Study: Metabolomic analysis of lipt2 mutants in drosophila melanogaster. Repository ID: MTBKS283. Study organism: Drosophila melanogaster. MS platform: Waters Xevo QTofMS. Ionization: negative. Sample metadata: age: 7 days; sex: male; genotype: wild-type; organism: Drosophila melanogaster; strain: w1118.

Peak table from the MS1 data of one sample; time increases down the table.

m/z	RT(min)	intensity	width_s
60.189	13.60	2.0e0	6
89.023	13.61	1.2e1	7
223.022	13.61	1.0e1	7
155.068	13.61	6.1e0	5
144.975	13.61	4.6e0	6
60.151	13.62	3.0e0	7
130.954	13.64	5.1e0	4
61.022	13.67	3.0e0	13
268.984	13.68	9.1e0	5
72.946	13.68	4.1e0	8
102.955	13.69	1.2e1	4
116.969	13.69	6.1e0	9
91.005	13.71	1.1e1	7
144.114	13.72	7.1e0	8
128.003	13.73	9.1e0	7
423.098	13.74	1.4e1	3
100.934	13.74	7.2e0	8
202.986	13.74	4.1e0	4
156.109	13.75	5.1e0	5
61.022	13.75	3.0e0	13
113.990	13.78	4.1e0	3
131.034	13.78	2.0e0	4
286.199	13.79	6.1e0	5
184.100	13.79	5.5e0	6
125.043	13.80	8.1e0	6
368.221	13.81	7.1e0	6
320.199	13.81	4.1e0	4
157.990	13.82	6.1e0	6
155.074	13.82	6.1e0	8
262.977	13.82	3.0e0	3
96.960	13.83	6.1e0	6
114.059	13.83	5.0e0	4
109.043	13.83	3.0e0	5
158.991	13.86	9.1e0	8
120.034	13.86	4.1e0	10
113.985	13.86	3.7e0	6
283.202	13.87	5.1e0	8
129.089	13.89	5.1e0	6
73.028	13.89	2.0e0	8
101.028	13.90	7.0e0	4
61.020	13.90	3.0e0	6
315.059	13.92	8.1e0	7
169.049	13.93	6.1e0	6
105.012	13.93	3.3e0	5
135.055	13.93	3.0e0	4
675.577	13.94	1.0e1	6
128.005	13.94	7.2e0	11
132.993	13.94	7.1e0	6
363.186	13.95	6.3e0	6
142.865	13.95	6.1e0	4
199.135	13.95	5.1e0	4
61.020	13.95	3.0e0	6
241.149	13.96	1.0e1	4
121.033	13.96	3.5e0	10
91.006	13.97	1.1e1	8
120.038	13.97	4.1e0	5
184.091	13.97	4.1e0	4
217.004	13.99	5.1e0	5
315.237	13.99	4.1e0	8
104.958	14.00	3.0e0	5
223.024	14.01	1.4e1	4
103.044	14.01	4.1e0	11
254.176	14.02	1.3e1	6
244.159	14.02	5.6e0	6
409.212	14.02	3.0e0	4
191.087	14.03	1.0e1	5
157.998	14.04	6.9e0	8
168.994	14.04	5.1e0	7
563.354	14.04	3.0e0	7
263.133	14.06	1.4e1	5
251.165	14.06	1.1e1	4
441.105	14.07	8.5e0	4
535.257	14.07	3.0e0	6
125.043	14.08	9.1e0	11
503.060	14.08	6.4e0	6
156.100	14.09	9.1e0	4
143.109	14.09	8.1e0	12
84.992	14.09	3.0e0	6
129.061	14.10	3.0e0	6
60.018	14.13	1.5e1	13
345.261	14.13	1.5e1	4
180.974	14.13	5.1e0	6
480.307	14.14	1.0e1	6
244.152	14.14	7.5e0	12
314.197	14.15	1.2e1	4
576.119	14.15	5.9e0	3
96.972	14.16	6.8e0	4
223.022	14.18	1.2e1	4
101.933	14.20	6.1e0	9
73.031	14.22	1.5e1	3
102.960	14.22	8.1e0	4
155.073	14.27	8.1e0	11
158.990	14.27	6.1e0	8
287.210	14.28	1.3e1	3
70.947	14.28	1.1e1	6
418.186	14.28	1.0e1	4
228.994	14.28	6.1e0	6
60.018	14.29	1.1e1	17
411.326	14.30	1.4e1	4
223.023	14.30	1.0e1	5
212.978	14.31	6.1e0	7
128.002	14.32	7.5e0	4
143.108	14.37	5.1e0	8
87.046	14.42	7.1e0	6
293.206	14.43	1.2e1	7
751.514	14.48	1.3e1	6
116.928	14.49	1.0e1	8
136.895	14.50	1.3e1	4
105.019	14.50	8.0e0	18
72.947	14.51	8.1e0	5
663.285	14.53	7.1e0	3
129.084	14.53	5.1e0	5
161.920	14.55	8.1e0	11
61.987	14.55	5.1e0	15
231.865	14.57	1.0e1	7
143.032	14.57	9.0e0	6
87.049	14.57	6.4e0	10
157.121	14.59	7.0e0	4
523.278	14.60	9.4e0	3
60.021	14.62	1.4e1	8
91.004	14.62	1.3e1	18
143.105	14.65	6.1e0	4
155.073	14.65	5.1e0	5
87.008	14.65	5.1e0	5
128.005	14.66	9.1e0	11
156.992	14.67	1.5e1	6
328.212	14.71	1.1e1	6
505.345	14.71	1.1e1	8
362.248	14.72	1.0e1	5
566.333	14.72	8.1e0	6
115.922	14.74	1.4e1	7
179.061	14.76	1.1e1	6
231.867	14.77	1.5e1	5
405.295	14.78	1.2e1	6
105.021	14.81	9.1e0	13
143.024	14.81	8.0e0	8
99.007	14.83	8.1e0	8
257.245	14.85	1.1e1	4
925.515	14.85	7.1e0	3
125.044	14.85	7.1e0	8
394.260	14.86	1.0e1	4
121.024	14.86	5.1e0	7
449.302	14.87	1.3e1	6
202.858	14.87	1.0e1	6
379.260	14.87	6.0e0	6
115.920	14.88	1.3e1	13
212.977	14.90	1.1e1	9
143.106	14.92	6.1e0	8
328.218	14.92	5.1e0	10
101.118	14.94	1.2e1	6
91.000	14.95	1.0e1	8
345.278	14.97	1.3e1	4
68.997	14.97	4.1e0	15
328.218	14.98	5.1e0	10
168.993	14.99	1.1e1	8
356.246	15.00	9.1e0	4
210.902	15.00	6.1e0	6
125.047	15.00	5.1e0	6
75.008	15.00	3.0e0	8
341.112	15.01	7.9e0	10
137.890	15.02	5.1e0	4
262.900	15.04	1.1e1	4
212.912	15.04	6.1e0	6
307.227	15.06	8.1e0	4
60.019	15.06	6.1e0	12
128.003	15.08	9.1e0	6
115.039	15.08	8.4e0	4
116.928	15.09	6.1e0	6
787.514	15.11	9.1e0	4
280.229	15.12	1.1e1	5
61.987	15.16	1.4e1	6
227.203	15.18	1.2e1	6
105.018	15.18	7.1e0	14
68.997	15.18	6.1e0	8
113.989	15.19	1.1e1	6
925.711	15.20	7.9e0	3
280.237	15.23	1.4e1	6
157.004	15.23	1.2e1	7
212.973	15.23	5.1e0	5
125.046	15.26	7.1e0	5
209.010	15.27	1.4e1	6
121.026	15.27	5.1e0	6
419.224	15.27	3.0e0	8
212.977	15.29	6.2e0	6
134.046	15.29	4.9e0	5
234.985	15.30	1.3e1	5
328.209	15.30	6.1e0	4
339.227	15.32	1.3e1	6
102.956	15.32	1.0e1	6
227.202	15.32	7.1e0	8
579.385	15.32	7.1e0	4
101.064	15.32	3.0e0	4
515.389	15.33	1.5e1	8
105.020	15.33	8.1e0	7
248.965	15.34	1.4e1	4
521.407	15.34	4.1e0	4
257.233	15.35	5.1e0	4
68.998	15.35	5.1e0	6
75.014	15.35	3.0e0	4
130.085	15.35	3.0e0	6
